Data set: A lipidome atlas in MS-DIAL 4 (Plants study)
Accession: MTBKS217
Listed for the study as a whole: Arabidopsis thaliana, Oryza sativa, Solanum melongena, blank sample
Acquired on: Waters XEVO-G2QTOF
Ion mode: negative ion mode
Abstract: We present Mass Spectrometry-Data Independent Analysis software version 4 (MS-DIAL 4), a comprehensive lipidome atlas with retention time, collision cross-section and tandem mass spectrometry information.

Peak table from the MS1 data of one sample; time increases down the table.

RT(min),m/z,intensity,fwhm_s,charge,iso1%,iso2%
13.58,219.847,6.4e2,1,-,-,-
13.58,189.858,5.6e2,1,-,-,-
13.58,146.964,2.8e2,6,-,-,-
13.59,142.884,3.6e2,1,-,-,-
13.59,125.875,3.0e2,5,-,-,-
13.59,320.718,5.8e2,3,-,-,-
13.60,146.937,4.2e2,3,-,-,-
13.60,145.930,3.8e2,3,-,-,-
13.60,174.957,3.1e2,2,-,-,-
13.60,214.881,2.5e2,2,-,-,-
13.60,144.879,3.3e2,6,-,-,-
13.61,341.050,5.1e2,8,-,-,-
13.61,271.923,2.4e2,2,-,-,-
13.62,158.977,2.7e2,2,-,-,-
13.62,102.948,2.4e2,3,-,-,-
13.62,231.927,2.3e2,3,-,-,-
13.62,100.929,4.8e2,1,-,-,-
13.62,215.869,4.2e2,2,-,-,-
13.63,261.893,3.4e2,3,-,-,-
13.63,132.867,3.8e2,2,-,-,-
13.63,106.040,5.2e2,2,-,-,-
13.63,299.003,4.4e2,8,-,-,-
13.63,229.875,3.2e2,4,-,-,-
13.63,249.977,2.8e2,1,-,-,-
13.64,110.038,3.3e2,3,-,-,-
13.64,189.859,5.6e2,2,-,-,-
13.64,180.925,2.4e2,2,-,-,-
13.65,178.976,6.6e2,2,-,-,-
13.65,160.843,5.1e2,8,-,-,-
13.65,214.877,2.6e2,3,-,-,-
13.66,322.720,4.8e2,2,-,-,-
13.66,210.947,4.6e2,3,-,-,-
13.66,144.877,2.4e2,2,-,-,-
13.66,190.928,2.3e2,3,-,-,-
13.67,221.843,4.6e2,2,-,-,-
13.67,257.817,2.8e2,2,-,-,-
13.67,123.053,4.5e2,1,-,-,-
13.68,229.870,2.8e2,2,-,-,-
13.68,142.883,3.0e2,4,-,-,-
13.68,146.965,2.9e2,8,-,-,-
13.69,256.953,6.8e2,4,-,-,-
13.69,137.009,3.1e2,1,-,-,-
13.69,127.866,3.3e2,3,-,-,-
13.70,255.823,2.8e2,3,-,-,-
13.70,158.978,2.8e2,3,-,-,-
13.70,313.967,2.5e2,4,-,-,-
13.71,341.051,5.0e2,4,-,-,-
13.71,214.883,2.5e2,3,-,-,-
13.71,197.807,2.4e2,2,-,-,-
13.72,187.863,5.6e2,4,-,-,-
13.72,148.051,4.6e2,3,-,-,-
13.72,124.053,3.5e2,2,-,-,-
13.72,207.839,2.9e2,3,-,-,-
13.73,322.712,3.8e2,3,-,-,-
13.73,255.817,3.0e2,3,-,-,-
13.73,180.923,2.5e2,3,-,-,-
13.73,215.868,3.0e2,5,-,-,-
13.74,187.858,5.2e2,3,-,-,-
13.74,174.955,3.5e2,4,-,-,-
13.74,134.034,2.8e2,2,-,-,-
13.74,144.881,4.8e2,9,-,-,-
13.74,136.053,3.0e2,4,-,-,-
13.74,125.875,2.9e2,1,-,-,-
13.75,100.933,5.0e2,7,-,-,-
13.75,313.976,2.6e2,2,-,-,-
13.75,162.841,5.7e2,3,-,-,-
13.75,106.042,3.0e2,2,-,-,-
13.76,182.837,2.9e2,1,-,-,-
13.76,137.007,2.9e2,2,-,-,-
13.77,249.978,3.9e2,1,-,-,-
13.77,320.719,3.0e2,2,-,-,-
13.77,102.947,2.8e2,3,-,-,-
13.78,341.056,4.9e2,2,-,-,-
13.78,255.823,3.3e2,2,-,-,-
13.79,303.940,3.6e2,4,-,-,-
13.79,228.964,2.9e2,3,-,-,-
13.79,160.842,5.2e2,2,-,-,-
13.80,187.862,4.2e2,4,-,-,-
13.80,257.820,4.1e2,5,-,-,-
13.80,136.049,3.4e2,2,-,-,-
13.80,256.956,5.7e2,1,-,-,-
13.81,255.818,4.6e2,2,-,-,-
13.81,279.855,3.4e2,1,-,-,-
13.82,322.713,5.2e2,3,-,-,-
13.82,261.886,2.6e2,2,-,-,-
13.82,313.964,2.5e2,3,-,-,-
13.82,341.049,4.8e2,4,-,-,-
13.82,180.925,3.5e2,2,-,-,-
13.83,125.871,4.8e2,6,-,-,-
13.83,123.053,3.0e2,2,-,-,-
13.83,158.976,5.4e2,3,-,-,-
13.83,305.934,2.5e2,2,-,-,-
13.83,134.037,2.5e2,3,-,-,-
13.85,106.038,4.0e2,2,-,-,-
13.85,169.876,2.7e2,3,-,-,-
13.86,145.930,2.7e2,4,-,-,-
13.86,180.922,2.3e2,4,-,-,-
13.87,299.868,3.2e2,2,-,-,-
13.87,215.866,3.9e2,2,-,-,-
13.87,137.011,3.2e2,3,-,-,-
13.88,146.937,5.2e2,10,-,-,-
13.88,189.860,4.6e2,2,-,-,-
13.88,226.899,3.6e2,2,-,-,-
13.88,299.004,3.0e2,2,-,-,-
13.88,313.057,2.7e2,2,-,-,-
13.88,148.052,2.5e2,4,-,-,-
13.88,190.928,3.5e2,5,-,-,-
13.88,313.967,2.4e2,3,-,-,-
13.88,158.976,5.9e2,3,-,-,-
13.88,124.050,3.6e2,5,-,-,-
13.88,144.924,2.7e2,3,-,-,-
13.89,207.836,2.8e2,4,-,-,-
13.89,187.862,5.6e2,5,-,-,-
13.89,320.719,3.6e2,2,-,-,-
13.90,160.844,3.9e2,4,-,-,-
13.90,101.941,2.9e2,1,-,-,-
13.91,130.040,5.0e2,2,-,-,-
13.91,102.947,2.4e2,1,-,-,-
13.92,261.893,2.9e2,2,-,-,-
13.92,107.026,2.7e2,3,-,-,-
13.92,132.865,2.4e2,2,-,-,-
13.92,134.037,3.1e2,3,-,-,-
13.92,150.066,2.5e2,4,-,-,-
13.93,320.715,4.7e2,5,-,-,-
13.93,215.868,4.3e2,1,-,-,-
13.93,106.042,3.3e2,3,-,-,-
13.93,255.821,6.9e2,3,-,-,-
13.94,341.050,5.8e2,5,-,-,-
13.94,210.949,5.5e2,3,-,-,-
13.94,174.957,2.5e2,3,-,-,-
13.94,145.931,2.9e2,3,-,-,-
13.95,180.923,3.0e2,3,-,-,-
13.96,162.839,5.2e2,9,-,-,-
13.97,303.939,6.0e2,2,-,-,-
13.97,123.059,2.3e2,2,-,-,-
13.97,210.953,6.8e2,2,-,-,-
13.97,189.861,3.4e2,4,-,-,-
13.97,299.007,2.3e2,2,-,-,-
13.98,207.836,3.0e2,2,-,-,-
13.98,187.860,4.9e2,3,-,-,-
13.99,257.821,4.1e2,2,-,-,-
13.99,106.043,2.5e2,3,-,-,-
13.99,205.841,2.4e2,2,-,-,-
13.99,249.974,3.2e2,4,-,-,-
13.99,136.051,3.0e2,4,-,-,-
14.00,178.978,6.3e2,15,-,-,-
14.01,320.719,3.5e2,5,-,-,-
14.01,205.839,3.5e2,4,-,-,-
14.01,322.714,5.2e2,10,-,-,-
14.01,255.825,3.4e2,3,-,-,-
14.01,215.870,2.9e2,3,-,-,-
14.02,161.849,3.1e2,2,-,-,-
14.02,187.862,4.9e2,2,-,-,-
14.02,261.892,2.6e2,5,-,-,-
14.03,124.053,3.1e2,9,-,-,-
14.04,146.938,3.5e2,1,-,-,-
14.04,127.867,3.8e2,2,-,-,-
14.05,263.888,3.3e2,1,-,-,-
14.05,168.887,2.6e2,1,-,-,-
14.05,210.951,6.3e2,4,-,-,-
14.05,182.837,3.4e2,7,-,-,-
14.05,256.956,6.6e2,13,-,-,-
14.05,341.050,4.4e2,6,-,-,-
14.05,150.068,2.7e2,4,-,-,-
14.06,125.873,5.1e2,2,-,-,-
14.06,215.870,2.5e2,3,-,-,-
14.06,207.831,2.5e2,2,-,-,-
14.08,106.039,3.9e2,3,-,-,-
14.08,134.034,3.2e2,1,-,-,-
14.08,100.936,5.2e2,3,-,-,-
14.09,197.810,2.5e2,3,-,-,-
14.09,162.840,4.4e2,8,-,-,-
14.09,190.932,2.8e2,2,-,-,-
14.10,146.939,4.2e2,11,-,-,-
14.10,144.924,2.5e2,3,-,-,-
14.11,299.005,2.6e2,3,-,-,-
14.11,239.901,2.5e2,4,-,-,-
14.12,298.999,4.5e2,3,-,-,-
14.12,257.820,3.5e2,3,-,-,-
14.12,148.051,2.6e2,2,-,-,-
14.12,182.924,2.8e2,2,-,-,-
14.12,216.874,2.7e2,3,-,-,-
14.14,320.718,4.0e2,3,-,-,-
14.14,324.713,3.8e2,2,-,-,-
14.14,322.722,3.5e2,5,-,-,-
14.15,205.840,6.2e2,2,-,-,-
14.15,322.715,4.2e2,5,-,-,-
14.15,239.906,4.2e2,2,-,-,-
14.15,303.938,3.2e2,9,-,-,-
14.15,160.841,5.2e2,2,-,-,-
14.15,229.869,4.9e2,1,-,-,-
14.15,137.010,3.8e2,2,-,-,-
14.15,189.863,2.5e2,3,-,-,-
14.16,320.713,4.8e2,7,-,-,-
14.16,102.948,2.6e2,2,-,-,-
14.16,299.004,3.8e2,3,-,-,-
14.16,107.027,2.4e2,4,-,-,-
14.17,136.052,3.4e2,3,-,-,-
14.17,305.943,2.5e2,3,-,-,-
14.18,189.858,3.0e2,1,-,-,-
14.18,207.838,2.6e2,5,-,-,-
14.18,249.978,4.8e2,2,-,-,-
14.18,210.949,6.4e2,5,-,-,-
14.19,261.893,3.5e2,4,-,-,-
14.19,341.052,4.1e2,5,-,-,-
14.19,255.820,3.6e2,4,-,-,-
14.19,124.054,3.3e2,3,-,-,-
14.20,255.825,3.7e2,5,-,-,-
14.20,127.872,2.9e2,2,-,-,-
14.20,229.877,3.0e2,2,-,-,-
14.20,162.842,2.8e2,3,-,-,-
14.21,146.967,4.2e2,3,-,-,-
14.21,123.057,3.7e2,9,-,-,-
14.21,263.889,2.3e2,3,-,-,-
14.21,322.712,4.0e2,2,-,-,-
14.22,145.932,3.7e2,3,-,-,-
14.22,124.051,3.1e2,5,-,-,-
14.22,261.889,2.7e2,1,-,-,-
14.22,160.843,5.2e2,7,-,-,-
14.22,189.856,2.7e2,5,-,-,-
14.22,207.835,2.7e2,3,-,-,-
14.23,305.937,2.8e2,2,-,-,-
14.24,101.934,3.2e2,2,-,-,-
14.24,162.839,4.2e2,3,-,-,-
14.24,136.050,2.7e2,4,-,-,-
14.25,255.822,4.8e2,2,-,-,-
14.25,144.882,3.5e2,5,-,-,-
14.25,257.821,5.6e2,1,-,-,-
14.26,207.838,2.3e2,3,-,-,-
14.26,210.951,6.7e2,2,-,-,-
14.26,146.937,4.1e2,3,-,-,-
14.27,263.884,2.6e2,1,-,-,-
14.27,106.041,3.0e2,3,-,-,-
14.27,256.955,4.9e2,5,-,-,-
14.27,145.929,3.6e2,2,-,-,-
14.27,160.839,2.7e2,3,-,-,-
14.27,134.037,2.4e2,3,-,-,-
14.28,178.979,5.6e2,3,-,-,-
14.28,261.894,3.2e2,5,-,-,-
14.28,158.976,6.4e2,3,-,-,-
14.28,229.875,4.1e2,2,-,-,-
14.28,125.873,3.8e2,3,-,-,-
14.28,205.839,3.7e2,4,-,-,-
14.29,255.824,4.5e2,2,-,-,-
14.29,142.882,2.7e2,3,-,-,-
14.30,190.927,2.9e2,6,-,-,-
14.30,210.947,5.9e2,2,-,-,-
14.30,322.716,5.8e2,4,-,-,-
14.30,124.049,4.1e2,1,-,-,-
14.30,148.051,2.9e2,2,-,-,-
14.30,163.846,2.6e2,2,-,-,-
14.31,303.943,2.5e2,2,-,-,-
14.31,144.923,4.6e2,6,-,-,-
14.31,189.858,3.3e2,3,-,-,-
14.32,123.057,3.3e2,2,-,-,-
14.34,158.976,5.3e2,3,-,-,-
14.34,320.718,5.1e2,9,-,-,-
14.34,206.971,7.0e2,2,-,-,-
14.34,299.001,4.4e2,5,-,-,-
14.34,187.945,2.7e2,3,-,-,-
14.35,305.932,3.1e2,3,-,-,-
14.35,144.879,2.3e2,2,-,-,-
14.35,146.940,3.8e2,1,-,-,-
14.36,189.861,3.2e2,3,-,-,-
14.36,146.968,2.6e2,2,-,-,-
14.36,102.947,3.0e2,1,-,-,-
14.36,197.807,2.8e2,4,-,-,-
14.37,305.939,2.8e2,4,-,-,-
14.37,215.869,3.5e2,2,-,-,-
14.37,142.882,2.8e2,2,-,-,-
14.38,174.956,2.8e2,2,-,-,-
14.38,322.715,6.4e2,2,-,-,-
14.38,129.939,3.2e2,2,-,-,-
14.38,124.053,4.4e2,2,-,-,-
14.39,261.898,4.7e2,2,-,-,-
14.39,158.972,3.6e2,2,-,-,-
14.39,106.041,3.0e2,5,-,-,-
14.39,313.967,3.5e2,7,-,-,-
14.39,303.941,3.0e2,2,-,-,-
14.39,144.880,2.6e2,5,-,-,-
14.40,187.941,2.3e2,3,-,-,-
14.41,231.932,2.5e2,5,-,-,-
14.41,318.721,2.4e2,2,-,-,-
14.41,162.841,2.7e2,4,-,-,-
14.42,256.956,6.4e2,4,-,-,-
14.42,189.861,3.6e2,3,-,-,-
14.42,303.942,3.2e2,3,-,-,-
14.44,221.842,6.3e2,11,-,-,-
14.44,146.935,3.3e2,3,-,-,-
14.44,255.823,5.1e2,2,-,-,-
14.44,257.816,4.9e2,2,-,-,-
14.45,125.871,4.2e2,3,-,-,-
14.46,102.950,2.8e2,2,-,-,-
14.46,125.875,3.2e2,2,-,-,-
14.46,142.880,2.6e2,3,-,-,-
14.46,197.804,2.6e2,2,-,-,-
14.46,221.845,6.7e2,2,-,-,-
14.47,256.953,5.2e2,3,-,-,-
14.48,303.939,2.8e2,2,-,-,-
